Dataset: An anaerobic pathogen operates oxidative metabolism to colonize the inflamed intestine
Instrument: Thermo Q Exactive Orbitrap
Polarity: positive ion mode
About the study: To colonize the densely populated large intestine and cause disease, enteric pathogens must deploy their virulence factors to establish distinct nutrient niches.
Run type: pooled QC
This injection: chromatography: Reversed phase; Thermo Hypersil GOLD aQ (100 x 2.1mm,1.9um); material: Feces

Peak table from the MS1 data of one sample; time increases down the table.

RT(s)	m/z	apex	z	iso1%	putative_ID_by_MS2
119	434.1890	9.9e7	1	20
119	151.0966	3.9e6	-	-
120	254.1612	8.5e6	1	12
120	196.0640	3.1e6	-	-	C6H14NO4S+
123	189.1235	3.2e6	-	-
124	265.0853	5.2e6	1	9
131	203.1392	5.7e6	-	-	C9H19N2O3+
131	348.1402	5.6e6	1	13
132	285.1557	7.5e6	1	12	C12H21N4O4+
135	290.1346	5.1e6	1	11	C11H20N3O6+
141	84.0812	2.4e7	-	-
141	297.1082	1.1e7	1	14
143	342.1660	3.0e6	1	16
149	162.0551	6.7e6	1	10	C9H8NO2+
149	224.0555	6.3e6	1	11	C10H10NO5+
150	217.1548	1.4e7	1	11
150	127.0502	9.2e6	1	6
153	253.1547	5.0e6	1	13
156	84.0812	2.3e7	-	-
159	247.1290	2.8e6	1	12
162	84.0813	2.3e7	1	5
167	174.1366	7.4e7	1	10
167	84.0812	2.6e7	1	6
167	128.1310	1.3e7	1	9
167	173.1304	5.3e6	-	-
170	120.0807	4.3e7	1	8	C8H10N+
170	334.1607	3.5e6	1	12	C13H24N3O7+
171	167.0896	2.2e7	1	3
172	103.0543	2.8e6	1	13
177	84.0813	2.3e7	-	-
180	84.0812	2.2e7	-	-
183	425.2394	2.9e6	1	23	C20H33N4O6+
187	219.1341	5.9e6	1	9	Serylleucine, C9H18N2O4 [M+H]+
195	84.0813	2.5e7	-	-
195	227.1028	3.4e6	1	10	PyroGlu-Pro, C10H14N2O4 [M+H]+
197	228.0503	1.2e7	1	10	C9H10NO6+
198	398.1415	4.7e6	1	14
200	203.1392	1.1e7	1	9
204	220.1181	1.9e7	1	9	pantothenic acid, C9H17NO5 [M+H]+
204	195.1229	8.8e6	1	9
207	312.1302	5.1e6	-	-
208	233.1497	8.9e6	1	11
210	281.1496	5.5e6	1	14	Tyrosyl-Valine, C14H20N2O4 [M+H]+
211	84.0812	2.7e7	-	-
211	297.1446	1.2e7	1	14	C14H21N2O5+
213	189.1235	8.4e6	1	9	C8H17N2O3+
213	219.1341	4.7e6	1	9
213	304.1503	2.8e6	1	13
216	261.1446	3.8e6	1	13	C11H21N2O5+
222	228.0690	2.9e6	1	10	C10H14NO3S+
223	279.1340	2.8e6	1	16	tyrosyl-proline, C14H18N2O4 [M+H]+
231	247.1289	3.2e6	-	-
232	84.0812	2.8e7	1	6
232	203.1392	7.1e6	1	9
232	376.1714	2.9e6	1	17
234	229.1549	7.4e6	1	12
234	233.1497	3.2e6	-	-	C10H21N2O4+
235	218.1025	3.5e6	1	9	C9H16NO5+
235	146.0602	3.5e6	-	-	C9H8NO+
237	189.1235	8.6e6	1	9	C8H17N2O3+
241	247.1291	3.7e6	1	11
244	84.0813	2.5e7	-	-
244	231.1705	1.1e7	-	-
244	261.1446	5.7e6	-	-	C11H21N2O5+
250	232.1544	5.5e6	1	12	C11H22NO4+
252	348.1765	3.0e6	1	15	C14H26N3O7+
252	362.1556	3.0e6	-	-	C14H24N3O8+
255	247.1289	2.6e7	1	11	C10H19N2O5+
258	270.1336	5.9e6	-	-	C13H20NO5+
260	84.0812	2.4e7	1	0
269	298.0970	8.1e6	-	-	5'-methylthioadenosine, C11H15N5O3S [M+H]+
269	229.1549	5.4e6	1	13
270	362.1557	4.8e6	1	17	C14H24N3O8+
272	311.1601	2.1e7	1	17	C15H23N2O5+
273	84.0812	2.5e7	1	6
273	397.5533	4.8e6	-	-
273	595.3249	4.6e6	-	-
275	205.0973	3.5e7	1	12
275	208.1161	2.0e7	1	11
275	188.0707	1.4e7	1	11
275	231.1704	1.0e7	1	12	C11H23N2O3+
275	191.0895	6.8e6	1	10
279	249.6736	6.5e6	2	26
279	509.2760	3.4e6	1	29	C28H37N4O5+
282	223.1079	3.9e6	1	12	Glycyl-L-phenylalanine, C11H14N2O3 [M+H]+
283	247.1290	6.6e6	1	11	C10H19N2O5+
288	190.0500	6.7e6	1	12
294	229.1549	4.5e6	1	13
301	84.0813	2.1e7	-	-
303	281.1132	2.7e7	1	14
310	84.0813	1.8e7	-	-
310	261.1447	5.5e6	-	-	gamma-Glutamylleucine, C11H20N2O5 [M+H]+
312	207.1018	3.0e6	-	-	C12H15O3+
312	235.6707	2.8e6	-	-
315	231.1705	5.3e6	1	12	C11H23N2O3+
315	305.0769	3.3e6	-	-	C14H13N2O6+
318	453.2343	4.2e6	1	23
322	265.1548	3.2e6	-	-	Feruloylputrescine, C14H20N2O3 [M+H]+
325	84.0813	1.7e7	-	-
327	263.1392	3.9e6	-	-
336	467.2502	4.7e7	1	25
336	488.7279	7.2e6	2	51
336	265.1547	3.0e6	1	14	C14H21N2O3+
340	208.0605	9.6e7	1	12	C10H10NO4+
340	162.0550	1.5e7	1	9	C9H8NO2+
340	190.0500	3.7e6	-	-
340	295.1289	3.2e6	1	15
342	84.0813	1.9e7	-	-
342	230.0425	1.0e7	1	12
349	310.1472	4.8e6	1	17
353	84.0813	1.6e7	-	-
353	245.1861	7.1e6	1	12
363	398.2401	5.3e6	2	43
368	84.0813	1.5e7	-	-
369	320.1241	3.6e6	1	18
392	253.6580	3.7e6	2	28
397	245.1860	4.8e6	-	-
397	229.0973	3.1e6	1	12	C13H13N2O2+
398	289.1393	7.7e6	-	-	C12H21N2O6+
398	515.3188	3.1e6	-	-
400	510.5832	1.1e7	3	77
400	765.8719	5.7e6	-	-
401	84.0812	1.5e7	-	-
401	541.3384	7.7e6	1	30	C30H45N4O5+
403	247.1080	4.7e7	1	11	C13H15N2O3+
403	365.1739	7.7e6	-	-
403	515.1907	6.9e6	-	-
403	387.1558	3.4e6	1	16
403	283.1076	2.9e6	1	16	C16H15N2O3+
404	246.1018	2.8e6	-	-
410	269.1747	3.3e6	-	-
414	300.1806	1.6e7	1	16	C15H26NO5+
414	265.1435	1.2e7	1	16
416	565.1553	7.9e6	1	28	Isoschaftoside, C26H28O14 [M+H]+
420	111.1168	3.1e6	-	-	C8H15+
422	458.2649	8.5e6	1	29	C25H36N3O5+
424	539.3228	6.5e6	-	-	C30H43N4O5+
424	369.1656	3.1e6	-	-	C17H25N2O7+
426	84.0813	1.2e7	-	-
426	245.1861	4.9e6	-	-
431	84.0812	1.3e7	1	6
432	192.0655	3.3e7	1	11
432	146.0601	1.0e7	1	9
432	214.0475	5.2e6	1	11
434	431.0972	5.1e6	1	22
437	565.1554	1.2e7	1	30	C26H29O14+
447	84.0812	1.3e7	1	6
449	493.2809	2.9e7	1	30
450	227.1278	9.1e6	1	13
455	84.0812	1.4e7	-	-
456	417.2020	3.0e7	1	24	C22H29N2O6+
456	439.1839	3.9e6	1	27	C22H28N2NaO6+
465	442.2700	6.0e7	1	28
473	555.2519	3.2e6	-	-
477	84.0812	1.1e7	-	-
482	297.1446	2.9e6	-	-	C14H21N2O5+
483	548.3241	3.5e6	2	62
495	84.0813	1.2e7	-	-
498	84.0813	1.1e7	-	-
503	438.2388	3.1e7	1	29
506	455.7246	6.7e6	2	58
506	607.2970	6.5e6	3	96
506	455.9752	6.2e6	-	-
511	401.2072	2.2e7	1	23
511	84.0813	1.2e7	-	-
518	468.2495	3.4e6	1	32
526	84.0812	1.1e7	-	-
526	400.2401	9.6e6	3	64
526	599.8569	5.2e6	2	66
527	447.0921	5.7e6	1	22
530	515.2574	4.9e6	2	53
543	84.0812	1.0e7	-	-
546	255.0651	6.4e6	1	16
546	335.0218	5.9e6	1	15	C15H11O7S+
570	163.1329	2.9e6	1	9
579	271.0601	4.9e6	-	-	C15H11O5+
584	413.1741	5.4e6	-	-	C19H29N2O6S+
599	477.3051	3.8e6	2	51
602	271.0599	2.3e7	1	16
602	84.0812	1.1e7	-	-
611	84.0812	9.8e6	-	-
615	397.1792	1.7e7	1	20
615	234.1489	3.2e6	1	16	C14H20NO2+
631	227.1277	5.5e6	1	12	C12H19O4+
631	262.1648	3.4e6	1	13	C12H24NO5+
631	267.1202	3.4e6	1	15
633	84.0812	1.1e7	-	-
633	351.0167	4.7e6	1	17
645	84.0813	8.6e6	-	-
663	84.0812	1.3e7	1	7
663	277.0469	3.8e6	1	18
665	255.0650	1.5e8	1	16
665	531.1048	4.3e6	1	33
668	611.2666	2.8e7	1	30
668	441.2019	3.2e6	1	24	C24H29N2O6+
671	411.1913	7.4e6	1	27
672	257.0808	6.9e6	1	16
680	637.8662	9.8e6	2	73
680	612.3714	4.3e6	2	70
681	442.1641	3.8e6	-	-
